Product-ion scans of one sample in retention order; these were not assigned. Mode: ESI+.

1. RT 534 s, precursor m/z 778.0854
mz,intensity
736.0375,15
694.9943,15
693.9896,100
561.9738,8
449.9536,6
337.9503,8
297.9255,6
245.9391,7
243.9409,8
228.9093,5
226.9171,5
225.9279,5
223.9327,7
173.9913,5

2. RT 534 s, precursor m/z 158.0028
mz,intensity
158.0045,17
143.9432,34
133.9715,25
128.9602,16
124.9998,41
116.9734,54
115.9634,60
111.1205,28
106.9923,100
102.0932,22
99.0799,29
92.9478,16
78.9961,24
76.9326,29

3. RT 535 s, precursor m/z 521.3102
mz,intensity
521.3088,100
505.4540,8
450.2324,9
402.0449,8
337.1147,10
312.9787,9
299.0593,20
278.8547,9
225.0448,16
224.9140,7
223.0439,8
207.9715,8
190.9030,9
171.0227,8

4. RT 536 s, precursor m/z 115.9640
mz,intensity
115.9642,100
110.9582,13
102.9428,8
95.9534,13
92.9491,10
81.9760,4

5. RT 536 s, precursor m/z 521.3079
mz,intensity
521.3127,100
518.5081,8
452.8681,8
321.0554,9
314.9377,9
299.0568,11
271.1139,8
239.0064,8
226.0433,8
179.0658,9
171.0981,12
168.0800,9
111.0428,10
99.0578,9

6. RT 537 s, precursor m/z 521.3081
mz,intensity
521.3073,100
519.4327,8
359.0342,16
358.8223,11
342.9839,7
315.1372,9
223.0639,8
183.0651,7
173.0114,9
170.0566,9
156.0394,10
149.0932,8
137.0957,9
83.0237,8

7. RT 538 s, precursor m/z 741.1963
mz,intensity
503.1039,22
430.0961,15
429.0871,26
359.0299,34
355.0704,15
301.0616,12
300.0616,38
299.0618,100
285.0110,12
239.0942,14
225.0436,31
221.0834,11
167.0537,19
149.0441,44

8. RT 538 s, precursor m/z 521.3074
mz,intensity
521.3139,100
477.4940,9
373.7320,11
290.8300,10
277.7576,9
273.0478,8
225.0454,10
219.8988,11
151.1530,9
150.8387,10
149.0442,10
139.1485,9
125.0960,8
115.0704,9

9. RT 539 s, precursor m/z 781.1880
mz,intensity
781.1807,100
736.0420,17
695.0004,16
693.9932,91
561.9745,16
449.9468,17
373.1014,28
356.0703,14
299.0627,15
285.0093,16
225.0429,24
224.0625,16
223.0692,13
183.9530,13

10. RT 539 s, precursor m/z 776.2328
mz,intensity
736.0389,32
693.9945,94
445.1216,37
372.1062,39
371.1074,74
355.0706,81
300.0596,34
299.0608,60
285.0068,43
281.0524,50
268.9768,31
266.9999,53
225.0430,100
207.0321,34

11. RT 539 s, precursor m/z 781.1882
mz,intensity
781.1855,100
693.9951,54
373.0975,15
372.1049,12
371.1019,13
356.0613,13
299.0610,37
285.0075,18
281.0565,12
267.9983,13
266.9989,27
227.0184,12
225.0431,16
207.0330,14

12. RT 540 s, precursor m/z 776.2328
mz,intensity
736.0352,26
693.9924,89
503.1097,30
445.1180,34
371.1028,93
359.0326,27
355.0698,100
299.0627,88
285.0073,33
281.0509,29
266.9989,35
225.0462,56
223.0625,54
207.0336,27

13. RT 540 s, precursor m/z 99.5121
mz,intensity
98.0084,11
97.0086,100
96.0102,16
93.0026,12
89.0008,24
88.0026,35
78.9995,38

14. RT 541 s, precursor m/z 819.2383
mz,intensity
505.1060,37
503.0963,50
445.1215,54
357.0702,57
355.0712,100
301.0630,47
299.0691,68
285.0076,75
281.0482,43
267.0038,55
225.0396,40
223.0655,46
207.0349,42
149.0452,58

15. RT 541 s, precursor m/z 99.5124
mz,intensity
98.0064,24
97.0091,100
89.0024,15
88.0044,28
79.9963,4
78.9993,14

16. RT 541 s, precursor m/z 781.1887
mz,intensity
781.1882,100
736.0330,19
694.9951,22
693.9918,91
372.0967,18
371.1064,17
357.0641,25
355.0709,30
300.0645,20
299.0620,28
267.0031,15
225.0419,18
223.0636,21
207.0325,23

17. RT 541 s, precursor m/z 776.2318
mz,intensity
693.9894,100
445.1218,30
429.0909,36
373.0983,24
372.1077,29
371.1000,88
359.0298,27
356.0730,24
355.0703,62
299.0630,70
297.0853,24
266.9987,42
225.0426,42
223.0649,35

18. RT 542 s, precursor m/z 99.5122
mz,intensity
98.0061,32
97.0095,100
96.0112,4
94.9989,7
93.0012,5
89.0014,15
88.0044,64
87.0041,5
79.9991,11
78.9978,7

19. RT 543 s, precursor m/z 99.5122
mz,intensity
98.0064,23
97.0326,4
97.0086,100
96.0101,10
93.0006,6
89.0028,11
88.0041,77
87.0048,4
81.9355,5
78.9997,9

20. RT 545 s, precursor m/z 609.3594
mz,intensity
609.3618,100
572.9793,3
571.5302,4
496.5130,4
447.9515,3
369.2257,4
298.0370,4
271.1470,7
271.1167,3
258.1051,4
190.8980,5
171.0607,4
164.1177,4
162.9067,3

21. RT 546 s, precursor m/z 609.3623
mz,intensity
609.3639,100
607.4588,6
565.1628,4
563.3439,5
537.2667,6
409.2118,4
404.9480,5
377.3324,4
341.0921,5
259.0434,4
246.1027,4
153.0893,5
107.0473,4
97.0671,5

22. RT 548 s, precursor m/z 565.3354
mz,intensity
565.3347,100
562.5369,5
508.1901,4
390.2872,4
352.1954,5
346.9239,4
337.1130,6
327.3409,7
310.3156,15
281.2984,8
215.0780,4
123.0398,6
97.1017,4
90.9771,4

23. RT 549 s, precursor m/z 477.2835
mz,intensity
477.2849,100
475.2966,6
413.1101,5
367.2229,6
363.1713,14
337.1168,6
263.9069,6
234.0175,5
190.9023,6
153.0043,7
150.0598,6
137.0580,6
132.1037,5
124.0516,10

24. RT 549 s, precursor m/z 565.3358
mz,intensity
565.3371,100
453.2126,4
449.3089,5
311.3163,6
310.3182,17
309.3262,5
308.3011,7
293.9311,4
282.2762,10
281.2953,5
216.0588,8
181.1679,4
157.0480,5
95.0844,4

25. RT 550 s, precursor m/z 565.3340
mz,intensity
565.3361,100
337.1082,8
327.3302,7
311.3121,8
310.3084,15
297.8887,5
282.2784,30
281.2921,11
225.9880,5
225.0717,6
169.0864,5
139.0709,6
133.0835,7
113.0952,5

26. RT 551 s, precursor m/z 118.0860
mz,intensity
118.0871,100
76.9326,44

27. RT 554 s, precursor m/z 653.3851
mz,intensity
653.3877,100
607.3841,6
396.9577,5
360.7657,5
338.1070,10
337.1060,62
268.8796,4
241.1991,4
239.0622,5
215.8843,5
170.0504,4
119.0918,6
101.0604,5
83.0466,4

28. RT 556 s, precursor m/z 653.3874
mz,intensity
653.3848,100
651.3781,5
607.3789,4
338.1037,9
337.1598,4
337.1045,59
305.2093,4
237.0118,4
228.1299,4
192.9550,4
187.0881,5
169.0880,5
133.0667,4
97.0661,5

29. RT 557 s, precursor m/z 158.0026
mz,intensity
158.0009,13
147.9564,20
135.9682,9
126.0419,23
124.9992,27
118.9566,17
117.9583,11
116.9786,18
106.9917,100
102.9442,10
102.0903,29
99.0827,45
96.9901,15
85.0275,20

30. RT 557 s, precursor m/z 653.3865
mz,intensity
653.3846,100
561.5062,4
527.7794,4
467.2423,4
419.1854,5
390.1310,5
339.1102,4
338.1124,17
337.1054,63
287.1165,4
221.0836,4
180.8701,4
148.9897,4
139.0754,4

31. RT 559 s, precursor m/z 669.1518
mz,intensity
429.1023,31
371.0978,47
369.3542,24
355.0718,100
299.0602,85
297.0858,38
281.0583,41
225.0464,90
223.0640,27
207.0374,32
167.0566,28
163.0749,22
149.0419,38
125.1037,27

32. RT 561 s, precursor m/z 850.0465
mz,intensity
850.0404,6
809.0047,16
808.0019,100
675.9863,12
655.9683,6
245.9374,8
228.9106,8
227.9252,11
212.9141,5

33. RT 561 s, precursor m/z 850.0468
mz,intensity
850.0473,5
809.0029,17
808.0016,100
675.9792,12
563.9687,5
543.9645,5
299.9271,5
246.9211,5
245.9364,10
228.9097,8
227.9266,6

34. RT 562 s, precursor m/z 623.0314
mz,intensity
623.0340,100
558.0259,74
475.9958,100
455.9891,68
413.9737,53
351.9617,56
331.9519,63
289.9424,72
247.9300,78
245.9345,64
228.9095,60
227.9234,83
225.9297,73
212.9154,85

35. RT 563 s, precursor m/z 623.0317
mz,intensity
623.0340,100
540.0011,100
477.9982,60
476.0007,45
291.9389,47
287.9493,59
267.9406,62
250.9141,46
246.9223,40
245.9376,52
243.9456,62
227.9263,73
212.9161,40
125.9925,44

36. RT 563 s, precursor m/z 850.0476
mz,intensity
850.0419,5
809.0064,15
808.0009,100
675.9806,10
319.9344,5
317.9370,6
299.9274,6
248.9177,8
247.9313,5
246.9191,5
245.9376,9
228.9101,10
227.9234,10
212.9154,6

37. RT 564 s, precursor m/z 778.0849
mz,intensity
737.0348,6
736.0426,29
694.9905,14
693.9921,100
579.9778,7
561.9749,16
449.9556,10
429.9462,10
299.9340,6
297.9303,9
246.9342,6
226.9149,8
216.9574,10
175.9872,10

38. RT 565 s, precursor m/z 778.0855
mz,intensity
737.0419,9
736.0341,24
694.9814,14
693.9938,100
561.9749,8
449.9561,9
317.9390,15
245.9384,8
243.9378,12
233.9826,10
228.9082,9
215.9718,10
149.9511,7
82.0365,7

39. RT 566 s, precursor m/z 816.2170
mz,intensity
418.9985,27
415.0295,20
356.0715,34
355.0728,100
344.9750,27
326.9649,26
300.0614,28
299.0620,76
285.0096,24
281.0514,19
266.9989,36
239.0944,70
225.0443,52
221.0849,21

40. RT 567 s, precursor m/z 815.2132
mz,intensity
429.0908,18
359.0295,20
357.0636,14
356.0673,39
355.0701,100
300.0666,20
299.0619,84
281.0511,18
239.0958,49
225.0437,27
221.0858,28
167.0562,18
149.0453,27
147.0627,17

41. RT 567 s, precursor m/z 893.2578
mz,intensity
445.1198,19
429.0908,22
371.0984,43
356.0703,21
355.0711,100
341.0136,19
299.0638,59
285.0118,33
267.0003,28
225.0416,31
223.0658,25
167.0551,25
149.0449,20
147.0654,23

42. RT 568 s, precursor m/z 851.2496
mz,intensity
809.0016,19
807.9988,100
445.1204,14
429.0896,22
372.1063,18
371.1026,46
355.0728,37
299.0653,27
285.0104,28
281.0506,18
267.0005,22
225.0439,41
223.0642,17
167.0560,14

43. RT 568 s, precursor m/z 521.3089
mz,intensity
521.3065,100
444.1441,7
419.0067,8
300.0609,6
299.0641,8
285.0539,7
281.0526,17
225.0474,8
223.0642,6
215.0251,6
209.0066,6
190.9995,10
167.0542,12
99.0436,6

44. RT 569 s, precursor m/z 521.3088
mz,intensity
521.3136,100
415.0389,6
346.9653,5
299.0597,29
281.0485,9
226.0395,7
225.0449,13
223.0620,13
184.9807,5
178.1232,5
165.0900,5
149.0441,10
142.9773,5
122.1048,5

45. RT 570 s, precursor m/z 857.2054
mz,intensity
857.2063,85
855.2126,100
431.1004,16
374.0956,12
371.1091,17
361.0302,14
357.0773,20
356.0675,14
355.0718,20
301.0653,25
226.0472,15
225.0450,12
223.0602,23
149.0483,13

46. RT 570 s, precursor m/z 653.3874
mz,intensity
653.3909,100
613.1533,3
607.5012,3
338.1029,4
337.1058,47
313.1590,3
311.2970,5
257.0273,4
251.1215,3
243.0775,3
222.0808,3
221.0144,4
165.0844,3
87.0438,6

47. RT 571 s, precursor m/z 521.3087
mz,intensity
521.3115,100
306.1853,5
300.0692,6
299.0604,9
225.1151,7
225.0431,17
223.0629,15
209.0270,7
203.1786,5
167.0612,6
149.0463,6
140.0423,8
133.0141,6
111.0831,6

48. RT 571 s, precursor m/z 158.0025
mz,intensity
140.9594,41
133.9725,100
130.0143,70
127.0889,76
124.9998,93
122.0762,33
117.0329,94
116.9744,67
115.9648,56
106.9923,59
102.0921,85
99.0814,72
76.9318,80

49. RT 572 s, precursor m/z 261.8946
mz,intensity
261.8934,100
251.9125,31
243.8850,53
238.8820,39
237.9060,36
233.8983,66
231.9116,26
230.8733,33
228.8945,49
210.8806,36
209.9223,27
176.8569,30
126.9677,32
115.9637,31

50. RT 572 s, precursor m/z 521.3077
mz,intensity
519.3607,27
518.3725,25
416.0366,26
344.9762,25
310.8573,26
300.0601,40
299.0634,100
296.8521,24
281.0498,39
267.9983,26
227.0176,27
225.0396,22
223.0699,64
207.0276,46

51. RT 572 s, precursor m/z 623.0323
mz,intensity
623.0319,100
540.0029,44
475.9873,30
413.9741,44
393.9733,69
290.9247,40
274.9270,30
269.9327,39
248.9770,30
246.9179,34
229.9193,41
227.9255,40
212.9175,43
164.9575,31

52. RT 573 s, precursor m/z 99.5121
mz,intensity
98.0107,10
97.9911,6
97.0098,100
96.9091,7
89.0027,12
88.0033,32
87.9859,6
84.9459,6
80.9745,5
78.9987,10

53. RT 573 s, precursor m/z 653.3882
mz,intensity
653.3884,100
607.3726,3
582.3225,3
570.6214,4
478.9372,3
338.1093,9
337.1021,50
315.1426,4
239.1068,4
227.1226,4
195.1076,5
139.0753,3
126.0675,3
114.0595,3

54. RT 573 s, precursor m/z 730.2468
mz,intensity
430.2215,31
429.0852,44
372.1058,42
371.0969,52
359.0230,100
355.0746,54
341.0182,38
299.0695,72
281.0546,33
267.0010,52
248.9886,36
239.0931,32
225.0432,30
210.0078,30

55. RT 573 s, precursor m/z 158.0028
mz,intensity
143.9933,9
142.0879,10
125.0022,73
117.9602,31
116.9767,31
115.9585,31
111.0755,10
106.9919,100
103.0203,13
102.0917,8
99.0420,10
95.0844,11
88.9911,13
85.9055,10

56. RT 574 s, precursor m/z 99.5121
mz,intensity
98.0084,7
97.9912,10
97.0091,100
88.0052,18
83.9977,8
78.9992,27

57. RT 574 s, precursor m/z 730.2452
mz,intensity
430.0856,24
429.0916,100
371.1015,47
359.0312,36
357.0686,26
355.0680,34
300.0641,20
299.0669,38
285.0092,39
239.0982,30
225.0472,53
224.0708,27
207.0333,47
149.0433,32

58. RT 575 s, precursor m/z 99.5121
mz,intensity
98.0054,5
97.0089,100
96.0088,5
90.9507,5
88.9983,12
88.0042,30
81.0326,4
79.0012,5
76.9319,4

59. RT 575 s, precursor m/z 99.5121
mz,intensity
98.0081,17
97.9523,8
97.0094,100
92.9479,8
89.0005,9
88.0038,73
87.0047,10
80.9390,5
78.9986,21

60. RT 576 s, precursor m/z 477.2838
mz,intensity
477.2788,100
373.7790,7
251.0378,7
249.1052,8
227.0638,13
215.0785,9
196.9309,8
182.0892,7
178.0609,8
170.0880,8
138.0682,7
127.0741,8
122.9765,11
118.9405,7

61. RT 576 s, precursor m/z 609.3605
mz,intensity
609.3613,100
607.5817,3
483.9333,3
378.2674,3
365.1363,5
355.0721,3
341.3186,6
337.1085,6
310.3178,3
271.1094,3
227.1327,3
219.0854,3
183.0350,3
140.0434,2

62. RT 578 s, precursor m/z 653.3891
mz,intensity
653.3879,100
581.3030,6
526.9637,5
365.1311,13
338.1054,12
337.1043,63
311.2971,8
211.0110,5
178.1671,6
167.0512,6
138.0556,5
123.0410,9
111.0803,5
111.0390,6

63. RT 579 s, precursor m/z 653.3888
mz,intensity
653.3900,100
437.4541,5
385.2036,5
337.1061,47
311.2899,5
296.1131,5
293.1408,5
283.1535,5
225.0455,6
214.0765,4
193.0922,5
192.9974,5
174.0699,4
160.9747,5

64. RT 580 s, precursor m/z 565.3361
mz,intensity
565.3353,100
511.1065,3
327.3461,6
310.3115,16
309.3230,7
308.3003,4
299.3089,6
282.2828,10
280.2616,4
237.2269,3
227.1163,3
156.8935,3
97.0624,3
81.0686,3

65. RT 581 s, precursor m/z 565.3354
mz,intensity
565.3348,100
506.8525,3
337.0984,4
327.3383,5
310.3177,6
309.3294,4
286.8639,3
282.2794,12
281.2988,5
251.8577,3
213.0495,3
207.0929,3
144.0742,3
99.0773,2

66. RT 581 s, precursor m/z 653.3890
mz,intensity
653.3877,100
650.4219,5
536.2130,4
410.2568,4
404.2034,4
337.1077,52
325.1374,5
311.2935,8
277.0284,5
265.2607,4
191.0652,5
170.0511,4
168.0613,4
139.0712,4

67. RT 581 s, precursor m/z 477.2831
mz,intensity
477.2815,100
475.1720,11
363.1920,8
323.2661,6
239.1127,6
239.0709,6
198.1877,6
153.0718,6
149.1058,6
142.0877,6
132.1025,5
114.9603,7
109.0658,6
85.0624,6

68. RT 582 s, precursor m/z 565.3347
mz,intensity
565.3355,100
469.2513,3
327.3343,6
311.3315,4
311.3098,3
310.3142,7
299.2971,3
282.2778,11
281.2924,5
216.8854,2
181.0662,2
165.0869,2
155.0308,3
123.0419,4

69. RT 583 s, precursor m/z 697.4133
mz,intensity
697.4118,100
694.4753,7
507.8020,6
395.2336,6
372.7446,6
299.0697,6
182.0370,5
157.1120,6
155.0701,7
139.0790,5
138.0656,6
136.0491,6
121.0630,5
114.0631,6

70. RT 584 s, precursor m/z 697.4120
mz,intensity
697.4116,100
681.6434,3
550.3705,3
449.2542,4
447.2206,4
419.2014,4
285.8236,3
271.1160,3
237.1119,4
183.0609,5
167.9950,3
165.0817,4
131.0712,3
111.0787,3

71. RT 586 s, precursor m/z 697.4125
mz,intensity
697.4127,100
694.4119,9
425.1936,6
385.1876,5
371.2192,5
283.9547,5
280.1932,6
221.1113,5
203.1893,5
181.0902,5
170.0932,9
167.0491,7
123.0397,5
113.0562,7

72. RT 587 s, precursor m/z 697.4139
mz,intensity
697.4141,100
658.6310,3
530.2582,3
440.1864,4
363.3224,3
322.9070,4
271.1111,3
253.1209,3
228.0996,3
206.1236,3
204.1575,3
191.0717,4
175.1513,3
149.0414,4

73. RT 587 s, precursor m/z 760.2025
mz,intensity
429.0948,24
371.0977,25
356.0854,18
355.0728,17
299.0617,100
283.0414,22
281.0524,27
268.9776,28
266.9980,25
265.0261,18
226.0476,30
225.0412,39
223.0656,36
149.0444,17

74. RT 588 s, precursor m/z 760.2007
mz,intensity
445.1208,21
372.1102,24
371.0980,63
355.0719,51
300.0533,28
299.0619,100
297.0734,26
285.0113,26
283.0298,34
265.0172,24
225.0437,45
223.0661,80
207.0307,43
147.0680,35

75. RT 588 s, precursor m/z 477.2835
mz,intensity
477.2833,100
475.2504,6
475.2022,8
363.1754,14
327.2221,5
268.9937,6
244.8636,7
171.0155,5
161.0486,5
147.0810,5
137.0966,12
133.0986,6
123.0821,7
109.0641,7

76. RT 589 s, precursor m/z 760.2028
mz,intensity
431.0880,29
372.1060,61
371.1022,100
356.0685,28
355.0727,72
299.0633,70
297.0857,30
281.0544,45
266.9931,28
265.0173,36
248.9845,53
227.0297,35
225.0425,67
223.0639,36

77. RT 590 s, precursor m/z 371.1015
mz,intensity
369.3583,14
369.2630,12
369.1427,11
357.0640,12
356.0729,20
355.0698,100
299.0636,18
287.0153,16
286.0120,21
285.0099,38
267.0000,25
147.0615,11
95.0835,19
91.0569,21

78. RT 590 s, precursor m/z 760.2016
mz,intensity
445.1176,33
373.0841,29
372.1097,51
371.1043,100
356.0664,28
355.0683,71
300.0475,29
299.0630,87
281.0548,47
266.9995,36
265.0175,28
227.0443,35
223.0635,33
207.0352,36

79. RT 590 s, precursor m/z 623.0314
mz,intensity
623.0312,98
540.0067,100
477.9988,43
475.9909,52
393.9746,36
331.9547,66
291.9328,38
287.9545,44
267.9423,65
247.9307,52
245.9389,66
243.9415,70
228.9086,69
227.9271,84

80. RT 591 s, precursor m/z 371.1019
mz,intensity
369.3530,18
369.1900,34
369.1528,30
355.0728,100
312.0770,24
286.0191,42
285.0106,40
268.9797,26
267.0059,26
250.9632,24
225.0461,22
215.1820,21
121.1015,33
91.0573,23

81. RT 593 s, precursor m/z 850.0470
mz,intensity
809.0050,17
808.0009,100
695.9907,7
676.9860,5
675.9788,18
563.9695,6
319.9335,8
248.9157,13
247.9320,6
246.9226,6
245.9360,11
243.9435,6
228.9092,9
227.9291,13

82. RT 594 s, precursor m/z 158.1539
mz,intensity
158.1538,100
147.9547,9
130.9653,8
125.0031,9
117.9652,9
116.9760,13
115.9634,12
115.9304,16
110.9029,7
106.9920,38
102.0873,10
99.0766,12
94.9463,7
92.9519,12

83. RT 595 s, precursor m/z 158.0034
mz,intensity
158.0017,36
135.9667,28
133.9734,39
126.9883,24
126.0644,40
125.0063,60
116.9761,100
115.9633,59
114.9807,24
112.1135,27
106.9914,73
102.0959,22
99.0429,41
98.0602,40

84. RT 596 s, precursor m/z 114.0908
mz,intensity
114.0927,100
108.0098,12
101.0088,5
98.9950,12
97.9446,7
89.9986,12

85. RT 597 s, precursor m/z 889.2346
mz,intensity
430.0891,16
429.0860,78
359.0334,26
357.0712,23
356.0747,25
355.0671,100
300.0627,18
299.0634,51
284.0318,15
267.0004,22
239.0974,49
225.0405,27
190.8892,16
149.0455,22

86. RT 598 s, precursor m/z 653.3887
mz,intensity
653.3903,100
422.1057,3
386.8885,4
338.1102,6
337.1080,27
299.9268,3
286.8147,3
264.0296,4
227.0888,7
191.0018,3
190.9065,4
181.0708,5
178.1062,3
135.0805,5

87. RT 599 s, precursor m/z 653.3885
mz,intensity
653.3876,100
552.6053,5
338.1033,5
337.1031,28
311.2913,5
251.1193,4
237.1043,5
228.0922,6
227.0938,4
182.8671,4
151.1452,4
139.0438,4
132.9862,4
82.9444,4

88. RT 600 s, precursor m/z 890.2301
mz,intensity
430.0856,65
429.0891,100
359.0306,65
356.0741,32
355.0710,68
341.0232,21
299.0630,32
285.0122,58
281.0500,25
267.0010,21
240.0926,24
239.0972,29
149.0465,68
147.0665,25

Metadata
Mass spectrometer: maXis
Study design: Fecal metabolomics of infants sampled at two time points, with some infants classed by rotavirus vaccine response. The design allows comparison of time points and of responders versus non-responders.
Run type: blank
Title: CMI - UVA Fecal Metabolomics 10.11.2018
